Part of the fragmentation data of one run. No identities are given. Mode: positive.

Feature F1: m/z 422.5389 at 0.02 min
Intense (> 33 %): 131.000, 149.013, 167.024, 297.488, 307.493, 376.518.

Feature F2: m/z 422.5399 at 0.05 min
Intense (> 33 %): 131.001, 149.011, 167.025, 308.495. Moderate (8–33 %): 288.486, 307.493.

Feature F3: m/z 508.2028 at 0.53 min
Intense (> 33 %): 120.081, 166.087. Moderate (8–33 %): 121.085, 167.090. Faint (≤ 8 %): 103.055, 131.050, 149.060.

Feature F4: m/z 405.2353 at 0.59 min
Intense (> 33 %): 173.129. Moderate (8–33 %): 128.107, 174.132, 201.124, 205.120. Faint (≤ 8 %): 72.083, 86.097, 101.071, 105.070, 120.081, 129.102, 136.078, 155.121, 171.152, 195.151, 202.127, 227.103, 320.201.

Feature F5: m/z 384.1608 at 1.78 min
Intense (> 33 %): 138.056. Moderate (8–33 %): 120.081, 173.092, 203.120, 231.112, 249.124, 320.160. Faint (≤ 8 %): 86.097, 127.087, 139.043, 139.060, 155.083, 175.124, 192.066, 197.129, 202.053, 250.125, 313.122.

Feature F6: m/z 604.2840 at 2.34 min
Intense (> 33 %): 604.283. Moderate (8–33 %): 457.215. Faint (≤ 8 %): 120.081, 147.045, 153.054, 166.088, 197.104, 226.085, 283.102, 305.161, 306.166, 310.060, 311.056, 377.156, 405.156, 422.177, 439.207, 458.218.

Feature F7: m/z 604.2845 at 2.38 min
Intense (> 33 %): 604.284. Moderate (8–33 %): 457.215. Faint (≤ 8 %): 120.080, 147.044, 153.057, 197.102, 226.083, 283.107, 294.118, 305.164, 377.156, 380.162, 405.151, 422.178, 423.175, 439.207, 440.201, 458.219.

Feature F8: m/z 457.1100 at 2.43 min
Intense (> 33 %): 305.063, 457.111. Moderate (8–33 %): 123.044, 133.062, 136.076, 139.038, 147.046, 181.099, 182.085, 183.150, 193.099, 209.092, 210.103, 211.147, 287.050, 306.066. Faint (≤ 8 %): 70.068, 454.217.

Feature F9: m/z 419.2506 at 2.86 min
Intense (> 33 %): 86.098, 165.056, 173.129. Moderate (8–33 %): 120.083, 123.044, 147.043, 164.074, 166.086, 174.133, 185.165, 192.065, 201.124, 207.068, 219.134, 221.094, 277.121, 317.103. Faint (≤ 8 %): 417.164.

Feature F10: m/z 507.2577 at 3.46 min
Intense (> 33 %): 203.103. Moderate (8–33 %): 120.081, 204.106, 205.098. Faint (≤ 8 %): 70.067, 72.082, 177.103, 200.140, 206.101.

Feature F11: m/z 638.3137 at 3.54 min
Intense (> 33 %): 229.155, 326.208. Moderate (8–33 %): 313.114, 327.212, 364.162, 410.167. Faint (≤ 8 %): 70.067, 136.077, 157.098, 185.093, 226.081, 230.160, 285.118, 295.103, 365.146, 382.173, 392.157, 413.238.

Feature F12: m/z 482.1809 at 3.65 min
Intense (> 33 %): 165.055, 317.102. Moderate (8–33 %): 120.081, 123.044, 136.076, 166.061, 207.066, 318.105. Faint (≤ 8 %): 86.098, 129.104, 147.045, 153.055, 173.126, 183.152, 195.065, 202.084, 219.114, 233.167.

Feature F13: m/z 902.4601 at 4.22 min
Intense (> 33 %): 534.255, 902.459. Moderate (8–33 %): 270.108, 341.182, 369.179, 369.211, 535.259, 621.286, 737.383. Faint (≤ 8 %): 169.098, 282.183, 298.176, 357.141, 370.182, 456.209, 622.294, 638.314, 738.381.

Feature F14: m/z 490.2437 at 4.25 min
Intense (> 33 %): 151.040, 207.102, 303.086. Moderate (8–33 %): 120.080, 123.044, 165.056, 304.091, 359.149, 488.239. Faint (≤ 8 %): 136.076, 147.046, 152.042, 163.041, 181.051, 187.143, 208.105, 229.156, 285.073.

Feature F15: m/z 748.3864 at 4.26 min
Intense (> 33 %): 169.134, 197.129, 279.171, 310.213, 452.214, 470.224, 475.291, 583.308, 748.385. Moderate (8–33 %): 274.104, 327.131, 353.146, 371.156, 442.231, 471.228, 476.294, 565.297, 584.312.

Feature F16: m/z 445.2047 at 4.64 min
Intense (> 33 %): 445.205. Moderate (8–33 %): 383.204. Faint (≤ 8 %): 120.080, 123.045, 140.071, 185.040, 243.076, 287.074, 296.138, 297.039, 301.164, 329.086, 335.137, 343.175, 377.146, 384.209, 385.184, 427.183.

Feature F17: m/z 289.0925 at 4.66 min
Intense (> 33 %): 287.055. Moderate (8–33 %): 139.087, 153.019, 178.088. Faint (≤ 8 %): 99.047, 105.076, 109.029, 123.044, 127.038, 132.083, 135.042, 139.040, 269.047, 287.000.

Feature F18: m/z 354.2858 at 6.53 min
Intense (> 33 %): 103.076. Moderate (8–33 %): 87.046, 163.135. Faint (≤ 8 %): 59.053, 89.062, 101.097, 104.081, 107.071, 119.070, 149.015, 175.135.

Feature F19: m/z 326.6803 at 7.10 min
Intense (> 33 %): 167.087, 178.079, 179.086, 195.080, 205.068, 223.076. Moderate (8–33 %): 165.072, 168.093, 177.071, 184.075, 194.071, 224.077, 233.060, 251.109. Faint (≤ 8 %): 125.001, 129.071, 180.088, 196.081.

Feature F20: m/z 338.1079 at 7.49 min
Intense (> 33 %): 227.083, 283.148. Moderate (8–33 %): 147.117, 284.151. Faint (≤ 8 %): 81.069, 149.012, 151.012, 167.023, 228.088, 338.105.

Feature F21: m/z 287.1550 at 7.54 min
Intense (> 33 %): 180.082. Moderate (8–33 %): 181.087. Faint (≤ 8 %): 131.005, 182.089, 195.094, 228.233, 268.298, 287.155.

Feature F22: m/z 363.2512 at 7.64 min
Intense (> 33 %): 203.053, 363.252. Moderate (8–33 %): 185.042. Faint (≤ 8 %): 110.979, 127.042, 158.999, 170.039, 170.998, 177.008, 189.005, 191.038, 200.046, 219.021, 223.131, 237.030, 261.031, 262.033, 279.041.

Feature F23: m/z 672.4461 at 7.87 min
Intense (> 33 %): 153.055, 303.087, 389.306. Moderate (8–33 %): 151.039, 304.090, 390.310, 541.353, 542.356. Faint (≤ 8 %): 123.044, 139.040, 147.044, 154.059, 165.055, 179.072, 281.070, 285.077, 391.311, 543.358.

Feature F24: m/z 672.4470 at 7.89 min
Intense (> 33 %): 153.056, 303.087, 389.306. Moderate (8–33 %): 151.040, 304.091, 390.309, 541.353, 542.355. Faint (≤ 8 %): 123.043, 139.040, 147.044, 154.059, 165.056, 179.070, 181.050, 270.316, 285.072, 391.312.

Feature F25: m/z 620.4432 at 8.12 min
Intense (> 33 %): 477.989, 540.006, 558.015, 620.443. Moderate (8–33 %): 331.955, 393.971, 413.978, 415.973, 455.987, 475.996, 541.009. Faint (≤ 8 %): 125.992, 289.947, 329.957, 351.962, 352.940, 353.953, 457.982.

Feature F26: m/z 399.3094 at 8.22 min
Intense (> 33 %): 399.310. Moderate (8–33 %): 175.016, 231.081. Faint (≤ 8 %): 176.020, 193.025, 232.081, 249.085, 287.138.

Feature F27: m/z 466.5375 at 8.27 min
Intense (> 33 %): 466.537. Moderate (8–33 %): 339.291. Faint (≤ 8 %): 127.018, 155.009, 183.045, 242.280, 340.300.

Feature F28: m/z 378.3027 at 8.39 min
Intense (> 33 %): 154.051, 378.301. Moderate (8–33 %): 136.039, 137.045. Faint (≤ 8 %): 139.038.

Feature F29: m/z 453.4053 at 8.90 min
Intense (> 33 %): 336.363, 382.368, 383.373. Moderate (8–33 %): 294.318, 337.371. Faint (≤ 8 %): 86.098, 336.329, 382.299, 384.377.

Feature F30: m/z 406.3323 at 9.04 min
Intense (> 33 %): 154.051, 406.333. Moderate (8–33 %): 137.046. Faint (≤ 8 %): 123.044, 136.038, 155.056.

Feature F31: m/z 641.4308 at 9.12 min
Intense (> 33 %): 641.433. Faint (≤ 8 %): 283.260, 365.109, 389.243, 447.297.

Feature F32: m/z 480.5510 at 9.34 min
Intense (> 33 %): 480.550. Faint (≤ 8 %): 365.107, 382.372, 478.533.

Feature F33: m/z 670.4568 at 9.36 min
Intense (> 33 %): 670.454. Moderate (8–33 %): 365.107. Faint (≤ 8 %): 154.980.

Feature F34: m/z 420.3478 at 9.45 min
Intense (> 33 %): 168.065, 420.347. Moderate (8–33 %): 150.055, 151.062. Faint (≤ 8 %): 135.034, 136.041, 137.061, 153.045, 169.068, 203.054, 280.997, 365.103.

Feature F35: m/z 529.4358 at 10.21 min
Intense (> 33 %): 365.105, 382.371, 416.353. Moderate (8–33 %): 185.043, 203.053, 336.363, 370.349, 383.370, 417.352, 527.425. Faint (≤ 8 %): 120.079, 366.106, 382.320.

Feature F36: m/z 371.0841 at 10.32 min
Intense (> 33 %): 368.389, 369.392. Moderate (8–33 %): 256.263. Faint (≤ 8 %): 144.145, 172.166, 176.965, 200.199, 218.980, 236.990, 257.268, 278.988, 280.996.

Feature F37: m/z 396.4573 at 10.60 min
Intense (> 33 %): 394.349, 396.458. Moderate (8–33 %): 252.179, 323.258, 394.406. Faint (≤ 8 %): 134.095, 284.297, 352.360.

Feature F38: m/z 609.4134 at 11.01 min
Intense (> 33 %): 365.107, 609.409. Moderate (8–33 %): 203.055, 308.332, 366.110. Faint (≤ 8 %): 447.295.

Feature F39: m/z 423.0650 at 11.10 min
Intense (> 33 %): 203.052, 365.107. Moderate (8–33 %): 185.042, 204.056, 366.110. Faint (≤ 8 %): 420.417, 421.233.

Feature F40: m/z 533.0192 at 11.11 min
Intense (> 33 %): 365.105. Moderate (8–33 %): 185.043, 203.054, 366.109. Faint (≤ 8 %): 367.112.

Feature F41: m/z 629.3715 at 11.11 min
Intense (> 33 %): 365.108, 629.373. Faint (≤ 8 %): 185.041, 203.051, 366.068, 366.112, 588.368.

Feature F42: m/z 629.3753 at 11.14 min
Intense (> 33 %): 365.106, 629.376. Moderate (8–33 %): 203.054, 366.111. Faint (≤ 8 %): 185.042, 237.083, 447.302.

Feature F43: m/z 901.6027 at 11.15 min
Intense (> 33 %): 901.597. Moderate (8–33 %): 365.108. Faint (≤ 8 %): 157.121, 200.123, 359.200, 366.112, 417.245, 475.292, 533.325, 591.368, 649.408, 707.459, 708.464, 765.488, 823.535, 881.576, 899.110, 899.616.

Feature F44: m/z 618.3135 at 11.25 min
Intense (> 33 %): 333.069, 335.068, 521.225, 523.223. Moderate (8–33 %): 315.057, 334.071, 477.989, 522.227, 524.225, 540.006, 577.284. Faint (≤ 8 %): 317.057, 336.070, 365.105, 455.991, 475.995, 558.016, 579.283.

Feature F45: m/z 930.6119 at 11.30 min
Intense (> 33 %): 365.107, 930.619. Moderate (8–33 %): 366.111. Faint (≤ 8 %): 87.044, 99.082, 157.124, 200.123, 203.054, 417.248, 423.064, 475.283, 533.327, 591.372, 592.377, 707.453, 765.497, 928.140, 928.642.

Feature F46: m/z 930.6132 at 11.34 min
Intense (> 33 %): 365.105, 930.614. Faint (≤ 8 %): 117.093, 185.049, 341.189, 366.110, 367.115, 417.250, 423.069, 475.286, 533.344, 591.375, 649.406, 707.455, 765.493, 823.546, 928.136, 928.636.

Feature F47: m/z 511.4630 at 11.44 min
Intense (> 33 %): 144.082, 508.583, 509.585. Faint (≤ 8 %): 145.085, 161.111, 270.315, 492.553, 508.494, 509.490, 511.459.

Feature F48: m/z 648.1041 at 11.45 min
Intense (> 33 %): 365.106, 648.104. Moderate (8–33 %): 203.053, 337.106. Faint (≤ 8 %): 185.048, 338.110, 366.108, 389.246, 438.290, 496.335, 505.336, 554.882, 563.376, 633.093, 646.487.

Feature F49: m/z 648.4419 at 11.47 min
Intense (> 33 %): 365.105, 648.442. Moderate (8–33 %): 337.107. Faint (≤ 8 %): 125.083, 185.047, 186.128, 203.057, 366.114, 389.252, 409.263, 447.289, 563.377, 621.443.

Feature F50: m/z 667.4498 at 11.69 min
Intense (> 33 %): 365.106, 667.448. Moderate (8–33 %): 366.112. Faint (≤ 8 %): 185.045, 203.054, 273.192, 423.264, 438.289, 452.291, 452.782, 475.283, 481.303, 487.009, 496.833, 525.344, 651.777, 652.099.

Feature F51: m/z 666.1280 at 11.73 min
Intense (> 33 %): 365.107. Moderate (8–33 %): 185.041, 203.054. Faint (≤ 8 %): 186.127, 311.293, 312.300, 366.110, 380.241, 438.285, 439.211, 447.293, 452.289, 481.295, 481.810, 494.573, 495.273, 651.427, 663.445.

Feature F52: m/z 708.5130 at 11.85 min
Intense (> 33 %): 365.107, 495.267, 551.329, 607.391, 608.397, 663.453, 664.458. Moderate (8–33 %): 366.109, 496.271, 552.332. Faint (≤ 8 %): 203.052, 367.110, 439.204, 497.273, 553.340, 609.401, 665.457, 708.513.

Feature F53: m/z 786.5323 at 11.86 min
Intense (> 33 %): 124.088. Moderate (8–33 %): 123.094, 125.084, 551.330, 607.389, 663.451. Faint (≤ 8 %): 122.099, 365.106, 495.267, 552.333, 608.399, 664.459.

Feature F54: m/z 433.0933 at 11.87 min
Intense (> 33 %): 203.054, 365.106. Moderate (8–33 %): 185.042, 366.112. Faint (≤ 8 %): 186.046, 204.056, 367.109.

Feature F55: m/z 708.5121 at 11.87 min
Intense (> 33 %): 365.107. Moderate (8–33 %): 366.108, 495.267, 551.329, 552.332, 607.391, 608.394, 663.455, 664.458. Faint (≤ 8 %): 185.044, 203.054, 367.111, 439.202, 496.271, 665.460.

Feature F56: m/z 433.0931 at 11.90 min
Intense (> 33 %): 203.054, 365.106. Moderate (8–33 %): 185.043, 366.109. Faint (≤ 8 %): 204.054, 367.112.

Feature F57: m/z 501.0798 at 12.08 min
Intense (> 33 %): 365.107. Moderate (8–33 %): 185.043, 203.053, 366.110. Faint (≤ 8 %): 135.004, 160.035, 204.058, 367.113, 497.577, 498.571.

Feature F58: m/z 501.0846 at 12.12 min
Intense (> 33 %): 365.106. Moderate (8–33 %): 185.041, 203.054, 366.107. Faint (≤ 8 %): 160.035, 186.041, 498.585.

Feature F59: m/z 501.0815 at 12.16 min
Intense (> 33 %): 203.053, 365.106. Moderate (8–33 %): 185.043, 366.110. Faint (≤ 8 %): 160.034, 367.111, 497.578.

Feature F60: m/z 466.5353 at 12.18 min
Intense (> 33 %): 466.535. Moderate (8–33 %): 464.486. Faint (≤ 8 %): 214.258.

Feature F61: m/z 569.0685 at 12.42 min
Intense (> 33 %): 365.106. Moderate (8–33 %): 104.994, 158.964, 203.053, 225.033, 366.110, 387.090, 567.492. Faint (≤ 8 %): 135.004, 165.013, 185.042, 282.313, 367.112, 455.071, 566.617.

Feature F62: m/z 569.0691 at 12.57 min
Intense (> 33 %): 365.106. Moderate (8–33 %): 90.977, 144.081, 158.964, 165.013, 185.039, 203.054, 226.950, 366.110, 387.087. Faint (≤ 8 %): 104.993, 135.005, 145.085, 207.027, 225.033, 282.317, 365.058, 567.462.

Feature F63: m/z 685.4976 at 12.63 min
Intense (> 33 %): 617.512, 618.515. Moderate (8–33 %): 365.106, 619.523. Faint (≤ 8 %): 90.979, 135.003, 617.423.

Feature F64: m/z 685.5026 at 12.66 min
Intense (> 33 %): 617.512, 618.516. Moderate (8–33 %): 365.106, 619.521. Faint (≤ 8 %): 90.977, 327.228, 505.345, 618.442, 683.443.

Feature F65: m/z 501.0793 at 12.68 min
Intense (> 33 %): 365.107. Moderate (8–33 %): 185.044, 203.052, 366.109. Faint (≤ 8 %): 160.038, 162.051, 204.052, 365.044, 367.111, 457.286.

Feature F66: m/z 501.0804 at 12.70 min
Intense (> 33 %): 365.106. Moderate (8–33 %): 185.042, 203.053, 366.109. Faint (≤ 8 %): 160.037, 186.050, 367.110.

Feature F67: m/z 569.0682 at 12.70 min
Intense (> 33 %): 365.107. Moderate (8–33 %): 135.004, 158.966, 165.016, 203.052, 225.033, 366.106, 387.089, 566.620. Faint (≤ 8 %): 90.980, 177.011, 185.046, 282.314, 477.070, 566.447, 566.591.

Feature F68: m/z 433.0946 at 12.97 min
Intense (> 33 %): 203.054, 365.107. Moderate (8–33 %): 185.043, 366.110. Faint (≤ 8 %): 204.055, 367.113.

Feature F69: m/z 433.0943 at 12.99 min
Intense (> 33 %): 203.053, 365.106. Moderate (8–33 %): 185.043, 366.110. Faint (≤ 8 %): 204.058, 367.111.

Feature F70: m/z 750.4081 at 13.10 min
Intense (> 33 %): 709.381, 710.384, 711.381. Moderate (8–33 %): 712.383. Faint (≤ 8 %): 713.387.

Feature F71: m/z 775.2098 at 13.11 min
Intense (> 33 %): 365.106. Moderate (8–33 %): 366.110, 387.088. Faint (≤ 8 %): 203.054, 225.036, 367.111, 388.092.

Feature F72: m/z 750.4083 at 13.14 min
Intense (> 33 %): 709.381, 710.385, 711.381. Moderate (8–33 %): 712.382. Faint (≤ 8 %): 713.385.

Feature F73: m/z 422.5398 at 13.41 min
Intense (> 33 %): 130.999, 149.013, 167.022. Moderate (8–33 %): 164.987, 185.032, 226.895, 286.888, 292.912.

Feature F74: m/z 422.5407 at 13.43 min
Intense (> 33 %): 131.003, 149.014, 167.023. Moderate (8–33 %): 145.049, 290.924, 393.981.

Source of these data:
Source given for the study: food metagenome
Mass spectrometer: maXis
Extract: ethanol-water
Method: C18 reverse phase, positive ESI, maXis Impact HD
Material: beverage
Data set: GFOP - Food - Plate1-26;28
